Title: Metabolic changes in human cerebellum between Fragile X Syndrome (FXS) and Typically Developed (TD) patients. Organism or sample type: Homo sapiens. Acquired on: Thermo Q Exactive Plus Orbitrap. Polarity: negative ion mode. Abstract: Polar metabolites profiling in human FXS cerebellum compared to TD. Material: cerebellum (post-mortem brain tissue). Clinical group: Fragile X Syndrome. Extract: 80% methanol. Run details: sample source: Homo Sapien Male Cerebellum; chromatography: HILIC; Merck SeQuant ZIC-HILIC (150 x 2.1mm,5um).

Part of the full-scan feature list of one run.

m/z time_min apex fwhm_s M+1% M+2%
207.044 9.71 3.3e4 16 - -
290.945 9.71 3.2e4 10 - -
220.046 9.71 3.0e4 9 - -
262.964 9.71 2.8e4 12 - -
262.950 9.71 2.7e4 6 - -
245.971 9.71 2.2e4 7 - -
328.938 9.72 1.1e5 7 11 -
357.948 9.72 4.6e4 8 - -
430.990 9.72 2.8e4 8 - -
203.064 9.74 4.3e4 19 - -
180.899 9.74 3.5e4 10 - -
215.032 9.74 3.5e4 12 - -
110.035 9.74 3.4e4 7 - -
82.953 9.74 3.2e4 12 - -
252.987 9.74 3.1e4 15 - -
100.003 9.74 3.0e4 23 - -
346.126 9.74 2.9e4 10 - -
228.944 9.74 2.3e4 25 - -
234.976 9.74 8.1e4 16 - -
317.039 9.74 4.2e4 6 - -
242.960 9.74 3.6e4 10 - -
260.089 9.76 1.8e5 26 - -
129.055 9.76 1.4e5 82 - -
246.073 9.76 1.2e5 10 - -
265.148 9.76 1.2e5 14 - -
130.050 9.76 8.2e4 12 - -
250.856 9.76 6.2e4 29 - -
125.023 9.76 5.6e4 13 - -
275.872 9.76 5.2e4 13 - -
231.135 9.76 4.8e4 8 - -
96.965 9.76 4.3e4 13 - -
263.039 9.76 3.9e4 12 - -
113.034 9.76 3.6e4 26 - -
344.050 9.76 3.6e4 6 - -
396.992 9.76 3.4e4 10 - -
236.971 9.76 3.3e4 15 - -
219.036 9.76 3.3e4 10 - -
137.060 9.76 3.2e4 16 - -
358.066 9.76 3.2e4 8 - -
334.880 9.76 3.2e4 16 - -
326.989 9.76 3.2e4 6 - -
228.062 9.76 2.8e4 10 - -
481.001 9.76 2.5e4 10 - -
354.935 9.76 2.4e4 18 - -
355.011 9.76 2.3e4 7 - -
367.105 9.76 2.2e4 9 - -
288.132 9.77 6.8e4 11 10 -
320.997 9.77 2.9e4 15 - -
331.055 9.77 2.8e4 7 - -
402.912 9.77 2.5e4 9 - -
484.999 9.77 2.4e4 10 - -
491.233 9.77 2.3e4 10 - -
299.015 9.79 2.2e5 12 9 -
174.946 9.79 2.0e5 10 - -
225.061 9.79 1.7e5 10 - -
207.014 9.79 1.5e5 15 - -
170.996 9.79 1.3e5 16 - -
332.953 9.79 9.3e4 13 - -
280.979 9.79 7.7e4 10 - -
221.060 9.79 7.5e4 9 - -
139.006 9.79 5.9e4 13 - -
158.925 9.79 5.0e4 9 - -
348.843 9.79 4.5e4 25 - -
439.086 9.79 4.0e4 12 - -
209.030 9.79 3.9e4 13 - -
334.948 9.79 3.9e4 13 - -
314.989 9.79 3.7e4 13 - -
418.974 9.79 3.2e4 13 - -
487.000 9.79 3.2e4 10 19 -
210.007 9.79 2.8e4 6 - -
415.028 9.79 2.6e4 16 - -
406.035 9.79 2.2e4 18 - -
220.147 9.79 2.2e4 7 - -
378.907 9.79 7.3e4 12 22 -
352.862 9.79 2.9e4 22 - -
179.884 9.81 2.2e5 12 - -
254.913 9.81 1.6e5 10 - -
201.037 9.81 1.3e5 13 - -
189.003 9.81 1.2e5 12 - -
423.162 9.81 1.1e5 11 22 -
308.058 9.81 8.1e4 32 - -
232.902 9.81 8.0e4 15 - -
268.916 9.81 7.9e4 13 - -
412.883 9.81 7.6e4 18 - -
168.990 9.81 6.2e4 7 - -
336.888 9.81 6.2e4 16 - -
180.882 9.81 5.9e4 12 - -
182.996 9.81 5.2e4 12 - -
110.975 9.81 5.2e4 12 - -
141.018 9.81 4.3e4 13 - -
404.913 9.81 4.2e4 9 - -
446.821 9.81 4.0e4 16 - -
330.880 9.81 3.7e4 19 - -
313.165 9.81 3.5e4 13 - -
440.957 9.81 3.4e4 10 - -
136.032 9.81 3.4e4 6 - -
395.130 9.81 3.3e4 11 20 -
296.966 9.81 3.3e4 16 - -
415.041 9.81 2.8e4 9 - -
454.908 9.81 2.4e4 4 - -
321.064 9.81 2.4e4 10 - -
432.925 9.81 2.4e4 13 - -
447.818 9.81 2.4e4 14 - -
403.913 9.81 2.3e4 7 - -
358.102 9.81 2.3e4 9 - -
292.924 9.81 2.0e5 10 - -
357.000 9.81 1.2e5 12 - -
409.146 9.81 1.0e5 11 - -
437.177 9.81 7.8e4 10 23 -
434.865 9.81 4.2e4 17 - -
242.115 9.81 2.3e4 9 - -
298.046 9.81 2.3e4 12 - -
302.147 9.83 1.3e5 13 12 -
260.125 9.83 9.0e4 13 7 -
430.930 9.83 5.4e4 13 - -
198.917 9.83 5.2e4 35 - -
98.973 9.83 4.9e4 13 - -
236.903 9.83 3.9e4 10 - -
138.019 9.83 3.0e4 22 - -
377.990 9.83 2.7e4 10 - -
152.985 9.83 2.6e4 9 - -
468.803 9.83 2.5e4 22 - -
170.938 9.83 2.4e4 9 - -
374.957 9.83 2.3e4 10 - -
532.843 9.84 2.6e4 15 - -
83.024 9.86 2.1e5 6 - -
314.906 9.86 2.0e5 18 - -
214.879 9.86 5.8e4 44 - -
294.825 9.86 5.4e4 13 - -
111.008 9.86 3.0e4 37 - -
126.948 9.86 2.9e4 12 - -
233.939 9.86 2.8e4 15 - -
228.089 9.86 2.4e4 4 - -
180.888 9.86 2.3e4 10 - -
100.932 9.88 4.0e4 16 - -
356.932 9.88 2.8e4 13 - -
322.826 9.88 2.3e4 15 - -
316.854 9.91 4.1e4 26 - -
144.959 9.91 2.7e4 13 - -
261.008 9.91 2.6e4 13 - -
206.163 9.91 2.5e4 12 - -
101.034 9.91 2.3e4 9 - -
387.010 9.91 7.8e4 12 16 -
189.051 9.96 1.1e5 12 - -
288.977 9.96 9.6e4 10 9 -
505.989 9.96 3.3e4 15 14 -
259.141 9.96 3.2e4 11 - -
389.960 9.98 4.9e4 11 - -
94.029 9.98 2.8e4 35 - -
126.055 9.98 2.5e4 28 - -
203.067 10.01 6.7e4 12 - -
120.056 10.01 5.8e4 12 - -
136.961 10.01 4.0e4 69 - -
252.862 10.01 3.6e4 23 - -
238.910 10.01 2.7e4 25 - -
180.951 10.01 2.4e4 31 - -
154.061 10.01 2.4e4 6 - -
72.008 10.01 2.3e4 25 - -
145.051 10.03 2.1e5 9 - -
132.056 10.03 2.0e5 7 - -
148.051 10.03 1.3e5 7 - -
131.035 10.03 1.2e5 7 - -
122.035 10.03 1.2e5 6 - -
163.062 10.03 1.1e5 10 - -
150.066 10.03 9.7e4 12 - -
92.024 10.03 9.5e4 6 - -
134.035 10.03 9.4e4 7 - -
157.051 10.03 8.1e4 12 - -
186.078 10.03 7.4e4 10 - -
82.029 10.03 7.4e4 10 - -
108.019 10.03 7.3e4 7 - -
107.024 10.03 6.8e4 6 - -
175.062 10.03 6.7e4 10 - -
124.050 10.03 6.5e4 10 - -
121.051 10.03 6.5e4 10 - -
130.040 10.03 6.4e4 10 - -
189.078 10.03 6.1e4 6 - -
147.067 10.03 6.0e4 7 - -
95.024 10.03 5.9e4 13 - -
81.044 10.03 5.8e4 13 - -
250.866 10.03 5.6e4 25 - -
105.045 10.03 5.6e4 10 - -
162.066 10.03 5.5e4 7 - -
110.035 10.03 5.3e4 10 - -
138.066 10.03 5.3e4 6 - -
172.062 10.03 5.1e4 6 - -
149.046 10.03 5.1e4 10 - -
173.081 10.03 4.9e4 242 - -
187.062 10.03 4.7e4 6 - -
198.078 10.03 4.7e4 7 - -
125.035 10.03 4.4e4 10 - -
177.077 10.03 4.3e4 10 - -
173.046 10.03 4.1e4 9 - -
111.055 10.03 3.8e4 7 - -
201.078 10.03 3.5e4 6 - -
196.902 10.03 3.4e4 26 - -
184.062 10.03 3.3e4 7 - -
146.035 10.03 3.3e4 10 - -
160.051 10.03 3.0e4 6 - -
144.056 10.03 2.9e4 6 - -
164.046 10.03 2.9e4 6 - -
188.057 10.03 2.8e4 6 - -
116.024 10.03 2.7e4 6 - -
190.073 10.03 2.6e4 10 - -
220.899 10.03 2.6e4 29 - -
114.055 10.03 2.5e4 9 - -
134.071 10.03 2.5e4 10 - -
213.149 10.03 2.4e4 37 - -
115.050 10.03 2.3e4 22 - -
135.055 10.03 2.2e4 6 - -
133.051 10.05 5.8e4 7 - -
560.141 10.05 3.1e4 12 23 -
202.073 10.05 2.7e4 10 - -
228.089 10.05 2.7e4 9 - -
225.089 10.05 2.4e4 9 - -
183.138 10.05 2.2e4 59 - -
118.950 10.08 7.3e4 40 - -
272.849 10.08 3.1e4 25 - -
94.925 10.08 2.5e4 23 - -
113.034 10.08 2.3e4 9 - -
273.966 10.08 2.3e4 4 - -
217.854 10.10 1.5e5 64 - -
306.940 10.10 1.2e5 29 - -
172.895 10.10 4.6e4 32 - -
136.948 10.10 3.0e4 34 - -
171.897 10.10 2.7e4 31 - -
145.051 10.13 1.3e5 6 - -
294.832 10.13 1.2e5 31 - -
152.985 10.13 3.9e4 15 - -
236.887 10.13 2.7e4 39 - -
164.954 10.13 2.2e4 15 - -
135.894 10.15 3.2e4 153 - -
587.031 10.15 2.5e4 10 - -
319.044 10.15 2.4e4 19 - -
236.874 10.15 2.3e4 4 - -
170.899 10.18 1.1e5 66 - -
203.103 10.18 4.4e4 9 - -
282.020 10.18 4.2e4 10 - -
295.831 10.18 3.5e4 30 - -
109.941 10.18 2.5e4 19 - -
270.825 10.18 2.5e4 4 - -
218.852 10.20 4.1e4 28 - -
116.923 10.20 2.8e4 6 - -
181.946 10.20 2.3e4 7 - -
460.029 10.20 2.8e4 9 - -
482.103 10.20 2.2e4 16 19 -
180.521 10.25 3.9e4 7 - -
384.033 10.25 2.9e4 10 11 -
110.999 10.25 2.9e4 50 - -
536.070 10.25 2.8e4 12 27 -
155.070 10.25 2.4e4 54 - -
184.985 10.27 7.6e4 12 - -
214.859 10.27 7.0e4 47 - -
169.086 10.27 2.8e4 31 - -
174.917 10.27 2.8e4 15 - -
80.964 10.30 2.1e5 15 - -
284.911 10.30 7.4e4 10 13 -
357.000 10.30 6.3e4 11 6 -
360.971 10.30 3.7e4 9 - -
144.974 10.30 3.7e4 37 - -
378.982 10.30 3.4e4 9 - -
172.142 10.30 2.4e4 51 - -
340.937 10.30 1.8e5 9 13 -
338.989 10.30 7.9e4 9 10 -
358.948 10.32 1.6e5 10 15 -
272.884 10.32 4.5e4 27 - -
262.994 10.32 4.2e4 9 - -
97.028 10.32 3.5e4 13 - -
107.049 10.32 2.8e4 34 - -
101.034 10.32 2.3e4 18 - -
91.029 10.35 6.0e4 10 - -
133.051 10.35 4.1e4 4 - -
95.979 10.35 3.5e4 120 - -
130.040 10.35 3.4e4 7 - -
186.078 10.35 3.0e4 6 - -
189.077 10.35 3.0e4 9 - -
121.051 10.35 2.9e4 4 - -
116.923 10.35 2.9e4 9 - -
175.062 10.35 2.8e4 6 - -
124.050 10.35 2.8e4 9 - -
182.988 10.35 2.6e4 42 - -
107.024 10.35 2.6e4 6 - -
111.055 10.35 2.6e4 15 - -
199.001 10.35 2.4e4 6 - -
100.003 10.35 2.3e4 13 - -
84.008 10.40 2.0e5 23 - -
100.984 10.40 1.5e5 51 - -
545.103 10.40 5.0e4 8 23 -
111.044 10.40 2.5e4 31 - -
481.001 10.42 2.2e5 11 18 50
425.081 10.42 9.5e4 10 16 9
136.051 10.42 6.1e4 13 - -
563.114 10.42 3.8e4 9 30 -
347.047 10.42 3.5e4 10 - -
406.013 10.42 2.7e4 10 - -
439.016 10.42 2.6e4 7 - -
643.292 10.42 4.1e4 9 39 -
401.015 10.44 1.7e5 10 14 -
128.034 10.44 1.3e5 32 - -
629.276 10.44 6.6e4 10 37 12
438.083 10.44 6.4e4 10 - -
615.260 10.44 6.0e4 10 30 13
200.056 10.44 3.2e4 10 - -
424.991 10.44 2.7e4 10 30 -
629.157 10.44 2.6e4 7 - -
423.043 10.45 7.9e4 11 13 -
607.175 10.45 5.6e4 6 37 -
445.025 10.45 2.5e4 12 15 -
275.089 10.47 1.0e5 9 11 -
130.032 10.47 8.5e4 10 - -
341.040 10.47 4.4e4 9 18 -
239.997 10.47 3.0e4 9 - -
601.244 10.47 2.2e4 10 27 -
164.954 10.47 2.2e4 22 - -
325.066 10.47 1.6e5 10 14 2
386.006 10.47 4.2e4 11 37 -
116.932 10.49 2.8e4 12 - -
168.102 10.49 2.7e4 72 - -
201.113 10.52 2.3e4 13 - -
91.029 10.57 8.5e4 4 - -
201.135 10.57 7.8e4 15 - -
173.046 10.57 2.9e4 7 - -
171.897 10.57 2.6e4 12 - -
289.068 10.62 5.6e4 10 7 -
314.943 10.62 3.1e4 9 - -
183.102 10.62 2.6e4 38 - -
358.948 10.62 1.7e5 10 12 -
260.078 10.62 5.1e4 9 8 -
357.000 10.62 4.3e4 10 8 -
206.163 10.64 3.2e4 98 - -
281.005 10.64 9.5e4 11 - -
132.056 10.66 1.7e5 6 - -
83.024 10.66 1.6e5 10 - -
91.029 10.66 1.0e5 6 - -
378.982 10.66 5.8e4 10 - -
150.066 10.66 5.4e4 15 - -
125.035 10.66 3.9e4 15 - -
196.903 10.66 3.9e4 37 - -
162.066 10.66 3.6e4 4 - -
519.053 10.66 3.1e4 8 27 -
99.007 10.66 2.6e4 35 - -
94.029 10.66 2.6e4 4 - -
116.922 10.66 2.5e4 7 - -
226.844 10.66 2.3e4 6 - -
121.028 10.69 2.2e5 9 - -
91.021 10.69 2.1e5 32 - -
120.065 10.71 1.0e5 12 - -
134.894 10.74 2.2e5 12 - -
116.932 10.74 2.8e4 7 - -
164.863 10.74 2.5e4 15 - -
187.024 10.76 5.1e4 9 - -
353.005 10.76 3.4e4 10 - -
143.034 10.79 2.9e4 19 - -
220.147 10.79 2.6e4 13 - -
144.066 10.79 2.4e4 6 - -
107.035 10.81 1.9e5 6 - -
130.040 10.81 7.2e4 15 - -
121.051 10.81 7.1e4 7 - -
105.045 10.81 6.6e4 9 - -
149.046 10.81 4.4e4 13 - -
199.097 10.81 3.2e4 23 - -
216.869 10.81 3.1e4 23 - -
441.284 10.81 2.5e4 18 - -
224.916 10.81 2.4e4 18 - -
148.051 10.83 1.4e5 10 - -
136.051 10.83 1.3e5 9 - -
122.035 10.83 1.3e5 7 - -
91.029 10.83 1.1e5 6 - -
150.066 10.83 1.1e5 7 - -
134.035 10.83 1.0e5 10 - -
131.035 10.83 9.8e4 15 - -
82.028 10.83 8.1e4 9 - -
107.024 10.83 6.3e4 7 - -
166.974 10.83 5.7e4 10 - -
110.035 10.83 4.5e4 13 - -
138.066 10.83 4.5e4 7 - -
114.019 10.83 4.5e4 29 - -
173.046 10.83 4.5e4 7 - -
166.061 10.83 3.3e4 13 - -
115.050 10.83 3.1e4 35 - -
116.923 10.83 2.5e4 6 - -
139.050 10.83 2.3e4 12 - -
206.046 10.86 2.7e4 20 - -
204.913 10.86 2.5e4 32 - -
172.142 10.86 2.2e4 15 - -
588.076 10.88 6.8e4 11 - -
146.965 10.88 5.7e4 31 - -
210.892 10.88 3.2e4 31 - -
111.044 10.88 2.9e4 76 - -
72.008 10.88 2.2e4 12 - -
201.906 10.91 2.6e4 19 - -
276.092 10.91 2.4e4 12 - -
667.066 10.93 9.6e4 12 - -
669.061 10.93 5.5e4 11 - -
97.028 10.93 3.6e4 26 - -
275.089 10.96 2.2e5 10 - -
296.952 10.96 2.5e4 20 - -
243.062 10.96 2.5e4 11 - -
611.146 10.96 5.4e4 12 27 9
668.067 10.96 3.6e4 11 - -
